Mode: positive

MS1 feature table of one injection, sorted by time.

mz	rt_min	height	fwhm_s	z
826.159	3.97	3.1e1	3	-
411.081	3.98	1.6e2	2	-
386.109	3.98	1.0e2	3	-
449.097	3.98	4.7e1	3	-
538.179	4.00	1.2e2	3	-
1257.335	4.00	3.3e1	4	1
387.198	4.01	7.2e1	2	-
225.147	4.02	6.1e1	3	-
189.126	4.02	4.2e1	4	-
149.096	4.02	3.3e1	2	-
355.113	4.03	5.8e1	3	-
158.001	4.05	1.0e2	53	-
379.091	4.06	1.7e2	2	-
113.962	4.06	1.3e2	91	-
492.141	4.08	5.4e1	2	-
186.954	4.08	7.1e1	12	-
102.011	4.08	4.7e1	8	-
757.217	4.10	1.3e2	5	-
757.204	4.11	1.2e2	3	-
102.014	4.12	4.2e1	14	-
1346.365	4.15	6.3e1	4	-
353.997	4.15	5.0e1	4	-
207.062	4.17	1.4e2	4	-
172.094	4.18	1.6e2	3	-
218.100	4.18	5.2e1	3	-
143.036	4.18	3.1e1	6	-
193.046	4.19	4.4e1	4	-
325.057	4.20	3.5e1	4	-
162.093	4.23	4.0e1	3	-
127.037	4.27	5.4e1	3	-
231.047	4.27	4.1e1	4	-
417.065	4.27	3.9e1	4	-
144.043	4.27	3.2e1	4	-
340.160	4.29	4.6e1	5	-
449.102	4.30	9.6e1	4	1
160.072	4.32	6.9e1	4	-
235.551	4.34	1.5e2	2	-
235.618	4.34	1.1e2	2	-
160.075	4.34	8.7e1	3	1
237.186	4.34	7.4e1	4	-
